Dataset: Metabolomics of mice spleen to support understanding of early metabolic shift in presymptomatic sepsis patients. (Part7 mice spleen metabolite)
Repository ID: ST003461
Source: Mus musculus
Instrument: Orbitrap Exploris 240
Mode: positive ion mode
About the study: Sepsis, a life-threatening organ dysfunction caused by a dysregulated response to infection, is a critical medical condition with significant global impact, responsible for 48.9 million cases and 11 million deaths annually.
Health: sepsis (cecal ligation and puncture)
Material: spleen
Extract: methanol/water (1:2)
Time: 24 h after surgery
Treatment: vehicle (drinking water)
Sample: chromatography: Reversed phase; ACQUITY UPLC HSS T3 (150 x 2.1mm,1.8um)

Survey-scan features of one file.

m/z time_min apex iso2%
130.965 1.01 5.2e5 -
537.661 1.01 4.9e5 -
73.969 1.01 3.8e5 -
234.961 1.01 3.6e5 -
114.988 1.01 3.6e5 -
232.999 1.01 3.3e5 -
275.208 1.01 3.3e5 -
232.923 1.01 3.2e5 15
68.982 1.01 3.1e5 -
248.900 1.01 3.1e5 -
148.976 1.01 3.0e5 -
89.107 1.03 1.8e6 -
284.172 1.05 8.4e5 -
627.201 1.05 6.1e5 -
116.071 1.06 4.2e5 -
133.097 1.06 3.5e5 -
298.187 1.07 3.2e6 -
191.077 1.07 2.2e6 -
112.087 1.07 3.6e5 -
185.069 1.08 2.8e6 -
258.899 1.08 2.3e6 -
180.904 1.08 2.0e6 -
276.871 1.08 9.6e5 -
90.977 1.08 3.8e5 -
174.896 1.09 2.2e6 -
214.850 1.09 1.1e6 -
158.922 1.09 7.9e5 -
272.101 1.09 5.7e5 -
294.855 1.09 4.9e5 -
120.966 1.09 4.8e5 -
336.949 1.09 4.5e5 -
320.975 1.09 4.2e5 -
242.090 1.09 3.9e5 -
341.170 1.09 3.1e5 -
84.911 1.09 3.1e5 -
142.026 1.11 3.3e6 -
84.081 1.11 1.6e6 -
204.134 1.11 1.5e6 -
234.145 1.11 1.3e6 -
179.982 1.11 1.1e6 -
298.993 1.11 1.1e6 8
129.102 1.11 6.7e5 -
164.008 1.11 6.3e5 -
131.090 1.11 5.4e5 -
283.019 1.11 4.5e5 -
76.039 1.12 2.8e6 -
275.125 1.12 2.2e6 -
261.156 1.12 1.8e6 -
243.026 1.12 9.0e5 -
270.120 1.12 8.4e5 -
261.037 1.12 5.1e5 -
109.028 1.12 4.4e5 -
98.984 1.12 3.2e5 -
88.039 1.13 3.3e6 -
161.128 1.13 1.6e6 -
163.978 1.13 1.3e6 -
198.097 1.13 1.2e6 -
148.004 1.13 1.2e6 -
170.092 1.13 8.2e5 -
128.018 1.14 2.1e6 -
108.011 1.14 1.3e6 -
87.055 1.14 1.2e6 -
127.025 1.14 1.0e6 -
74.024 1.14 9.5e5 -
111.075 1.14 7.4e5 -
157.074 1.14 5.1e5 -
95.060 1.14 4.8e5 -
196.968 1.14 4.7e5 -
128.026 1.14 3.8e5 -
126.028 1.14 3.5e5 -
262.140 1.15 3.1e6 -
222.029 1.15 2.5e6 -
113.000 1.15 2.2e6 -
126.103 1.15 2.1e6 -
86.096 1.15 1.8e6 -
193.082 1.15 9.9e5 -
206.055 1.15 8.0e5 -
125.000 1.15 7.2e5 -
445.206 1.15 5.9e5 -
309.088 1.15 3.1e5 -
220.093 1.16 2.9e6 -
216.063 1.16 1.8e6 -
272.090 1.16 9.6e5 -
401.216 1.16 5.5e5 -
198.053 1.16 4.2e5 -
110.027 1.16 3.1e5 -
283.998 1.16 3.1e5 -
248.161 1.17 3.1e6 -
203.066 1.17 5.0e5 -
189.980 1.17 4.7e5 -
262.151 1.18 2.5e6 -
250.122 1.18 2.1e6 -
163.071 1.18 1.3e6 -
101.071 1.18 6.4e5 -
270.120 1.18 5.9e5 -
258.144 1.18 5.8e5 -
170.058 1.18 5.2e5 -
326.108 1.18 3.9e5 -
246.637 1.18 3.5e5 -
257.125 1.19 2.8e6 -
209.103 1.19 6.2e5 -
289.162 1.19 6.1e5 -
248.088 1.19 6.1e5 -
312.178 1.19 4.9e5 -
102.055 1.20 3.2e6 -
120.102 1.20 3.0e6 -
221.077 1.20 1.6e6 -
358.185 1.20 1.5e6 -
203.223 1.20 1.1e6 -
247.058 1.20 1.1e6 -
204.098 1.20 8.7e5 -
159.076 1.20 7.0e5 -
132.066 1.20 4.1e5 -
219.990 1.20 3.1e5 -
112.087 1.20 3.0e5 -
116.071 1.21 2.6e6 -
296.066 1.21 2.5e6 -
158.092 1.21 2.3e6 -
176.116 1.21 2.2e6 -
191.066 1.21 1.6e6 -
130.098 1.21 1.2e6 -
280.092 1.21 1.0e6 -
157.108 1.21 8.0e5 -
187.071 1.21 3.6e5 -
284.106 1.22 2.9e6 -
84.044 1.22 2.6e6 -
157.170 1.22 2.5e6 -
515.213 1.22 1.5e6 -
198.124 1.22 1.1e6 -
284.135 1.22 9.7e5 -
124.087 1.22 9.3e5 -
247.985 1.22 8.2e5 -
166.114 1.22 5.5e5 -
173.056 1.22 4.5e5 -
349.033 1.22 4.2e5 -
533.258 1.22 4.1e5 -
271.104 1.22 4.1e5 -
332.193 1.24 1.1e6 -
198.097 1.24 9.5e5 -
270.120 1.24 7.5e5 -
301.152 1.24 5.9e5 -
207.098 1.25 2.5e6 -
234.108 1.25 1.9e6 -
160.097 1.25 6.8e5 -
161.128 1.26 3.2e6 -
144.102 1.26 1.7e6 -
290.146 1.26 8.3e5 -
84.081 1.26 3.2e5 -
249.072 1.27 1.4e6 -
122.027 1.27 5.6e5 -
289.162 1.28 2.4e6 -
205.082 1.28 1.4e6 -
207.207 1.28 7.8e5 -
203.053 1.28 6.4e5 -
180.087 1.28 6.4e5 -
244.093 1.28 5.3e5 -
145.050 1.28 3.2e5 -
235.165 1.29 3.2e6 -
303.177 1.29 1.3e6 -
285.119 1.29 7.8e5 -
219.027 1.29 4.3e5 -
85.028 1.29 3.6e5 -
310.113 1.29 3.1e5 -
217.082 1.30 8.1e5 -
176.103 1.30 4.6e5 -
233.063 1.30 3.1e5 -
363.235 1.31 2.1e6 -
166.053 1.31 5.1e5 -
189.087 1.31 4.9e5 -
244.165 1.31 4.9e5 -
241.129 1.31 3.0e5 -
262.103 1.32 1.2e6 -
204.098 1.32 1.2e6 -
186.087 1.32 9.8e5 -
318.202 1.32 5.8e5 -
247.153 1.32 4.9e5 -
173.042 1.32 3.6e5 -
105.111 1.33 2.0e6 -
198.089 1.33 1.1e6 -
186.076 1.33 8.9e5 -
244.079 1.33 8.8e5 -
187.071 1.33 8.0e5 -
260.053 1.33 7.5e5 -
113.000 1.35 3.3e6 -
187.037 1.35 3.2e6 -
204.087 1.35 2.2e6 -
201.087 1.35 1.9e6 -
184.073 1.35 1.9e6 -
235.092 1.35 1.3e6 -
222.097 1.35 1.1e6 -
159.076 1.35 9.7e5 -
240.096 1.35 8.2e5 -
256.069 1.35 8.2e5 -
138.055 1.35 4.2e5 -
126.055 1.35 4.1e5 -
200.103 1.35 3.8e5 -
184.061 1.35 3.6e5 -
199.069 1.35 3.5e5 -
168.066 1.35 3.0e5 -
370.074 1.36 1.3e6 -
319.197 1.36 5.6e5 -
203.223 1.36 4.6e5 -
264.119 1.36 4.2e5 -
220.082 1.36 3.4e5 -
87.044 1.37 1.9e6 -
110.071 1.37 1.8e6 -
290.146 1.38 1.9e6 -
291.130 1.38 3.5e5 -
170.163 1.39 3.4e6 -
191.103 1.39 1.7e6 -
69.137 1.39 1.0e6 -
172.166 1.39 7.5e5 -
173.092 1.39 6.9e5 -
120.065 1.39 5.0e5 -
111.148 1.39 4.9e5 -
202.078 1.40 1.8e6 -
102.091 1.40 1.5e6 -
69.045 1.40 1.1e6 -
332.274 1.40 9.3e5 -
163.110 1.40 9.2e5 -
85.028 1.40 8.2e5 -
257.124 1.40 5.7e5 -
203.086 1.40 5.5e5 -
188.176 1.41 2.7e6 -
245.077 1.41 1.6e6 -
263.087 1.41 1.6e6 -
147.076 1.42 8.1e5 -
247.042 1.42 6.7e5 -
263.016 1.42 3.3e5 -
289.187 1.43 3.3e6 -
177.087 1.43 2.2e6 -
237.054 1.43 8.9e5 -
503.293 1.43 5.7e5 -
390.210 1.43 4.7e5 -
391.182 1.45 1.5e6 -
230.114 1.45 5.1e5 -
347.192 1.45 3.7e5 -
205.082 1.46 2.9e6 -
278.128 1.46 1.9e6 -
221.113 1.46 1.6e6 -
222.097 1.46 8.1e5 -
203.103 1.46 3.5e5 -
337.161 1.47 1.4e6 -
445.138 1.47 1.2e6 -
183.074 1.47 5.1e5 -
276.155 1.47 5.1e5 -
444.130 1.47 5.0e5 -
162.076 1.47 4.5e5 -
231.134 1.47 3.5e5 -
330.075 1.47 3.2e5 -
400.116 1.48 1.1e6 -
215.995 1.48 9.1e5 -
276.119 1.48 8.2e5 -
262.103 1.48 5.8e5 -
514.172 1.48 5.1e5 -
285.053 1.48 5.0e5 -
399.108 1.48 3.8e5 -
137.071 1.49 1.2e6 -
187.071 1.49 6.8e5 -
120.066 1.50 2.0e6 -
138.055 1.51 1.6e6 -
204.087 1.51 1.1e6 -
186.076 1.51 7.1e5 -
244.079 1.51 5.9e5 -
69.045 1.52 5.0e5 -
176.128 1.52 3.8e5 -
224.113 1.54 1.8e6 -
206.102 1.54 5.2e5 -
102.055 1.55 2.1e6 -
263.146 1.55 1.9e6 -
133.074 1.55 9.2e5 -
201.632 1.55 7.4e5 -
194.048 1.55 7.3e5 -
87.055 1.55 5.9e5 -
130.050 1.55 5.8e5 -
162.956 1.55 4.6e5 -
73.969 1.55 3.5e5 -
90.055 1.56 3.2e6 -
161.092 1.56 3.0e6 -
200.103 1.56 2.7e6 -
227.114 1.56 2.5e6 -
276.192 1.56 2.2e6 -
144.102 1.56 1.8e6 -
187.071 1.56 1.4e6 -
272.172 1.56 1.2e6 -
205.082 1.56 1.1e6 -
258.109 1.56 9.8e5 -
250.085 1.56 9.6e5 -
173.092 1.56 7.3e5 -
129.102 1.56 6.3e5 -
262.103 1.56 5.9e5 -
130.086 1.56 5.8e5 -
252.163 1.56 5.4e5 -
228.171 1.56 5.3e5 -
235.092 1.56 4.9e5 -
74.060 1.56 4.8e5 -
317.193 1.56 4.7e5 -
259.093 1.56 4.6e5 -
278.128 1.56 4.6e5 -
374.113 1.56 4.2e5 -
245.077 1.56 4.1e5 -
172.108 1.56 3.8e5 -
221.113 1.56 3.6e5 -
80.049 1.56 3.4e5 -
190.132 1.56 3.4e5 -
88.039 1.56 3.4e5 -
319.022 1.56 3.2e5 -
143.081 1.56 3.1e5 -
244.129 1.57 1.6e6 -
72.080 1.57 3.0e5 -
210.061 1.58 2.3e6 -
237.135 1.58 1.1e6 -
156.077 1.58 1.0e6 -
260.197 1.58 8.7e5 -
292.103 1.58 5.0e5 -
355.070 1.58 3.5e5 -
193.064 1.59 6.5e5 -
215.016 1.59 4.6e5 -
186.106 1.61 1.6e6 -
232.092 1.61 7.5e5 -
283.169 1.61 4.3e5 -
277.103 1.62 3.3e6 -
259.092 1.62 2.5e6 -
223.075 1.62 4.1e5 -
222.112 1.64 9.1e5 -
84.044 1.65 1.1e6 -
217.118 1.66 2.4e6 1
288.228 1.67 2.1e6 -
217.068 1.67 6.3e5 -
163.060 1.67 4.7e5 -
535.236 1.67 4.4e5 -
275.171 1.70 8.5e5 -
188.115 1.70 3.6e5 -
375.224 1.70 3.0e5 -
260.172 1.71 6.5e5 -
194.048 1.71 3.4e5 -
74.096 1.72 1.6e6 -
148.060 1.72 3.5e5 -
106.050 1.72 3.3e5 -
248.160 1.73 2.6e6 -
117.959 1.73 1.5e6 -
80.049 1.73 7.3e5 -
89.964 1.73 6.2e5 -
204.147 1.76 9.9e5 -
303.075 1.76 3.3e5 -
302.067 1.77 9.2e5 -
201.645 1.77 3.7e5 -
69.045 1.78 3.8e5 -
179.128 1.78 3.1e5 -
147.076 1.79 2.3e6 1
90.055 1.79 1.4e6 -
201.052 1.79 8.6e5 -
133.061 1.79 6.8e5 -
317.193 1.79 6.7e5 -
215.103 1.79 4.4e5 -
70.065 1.79 3.1e5 -
173.092 1.80 1.3e6 -
414.143 1.80 4.4e5 -
250.809 1.80 3.5e5 -
399.144 1.81 8.2e5 -
402.669 1.81 3.6e5 -
235.119 1.82 6.8e5 -
353.054 1.82 3.5e5 -
406.163 1.83 1.1e6 -
218.011 1.83 1.1e6 -
289.085 1.83 1.1e6 14
405.155 1.83 7.8e5 -
693.233 1.83 5.7e5 -
694.239 1.83 4.2e5 -
522.235 1.83 3.8e5 -
577.162 1.83 3.3e5 -
204.098 1.85 1.6e6 -
187.071 1.85 1.1e6 -
347.199 1.85 9.0e5 -
290.182 1.85 6.3e5 -
170.045 1.85 4.5e5 -
226.080 1.85 3.9e5 -
117.959 1.86 1.2e6 -
540.835 1.86 1.2e6 -
159.076 1.86 9.7e5 -
199.069 1.86 8.8e5 -
317.193 1.86 6.2e5 -
473.120 1.86 4.5e5 -
145.061 1.86 4.1e5 -
360.893 1.86 4.0e5 -
348.085 1.86 3.9e5 -
461.283 1.86 3.5e5 -
287.117 1.87 1.1e6 -
231.145 1.87 9.6e5 -
260.172 1.88 3.2e6 -
265.112 1.88 2.7e6 -
80.049 1.88 1.8e6 -
289.187 1.88 1.1e6 -
222.112 1.88 9.9e5 5
122.071 1.88 4.2e5 -
207.097 1.89 2.9e6 2
245.113 1.89 2.2e6 -
255.145 1.89 1.1e6 -
189.087 1.89 8.2e5 -
256.275 1.89 3.2e5 -
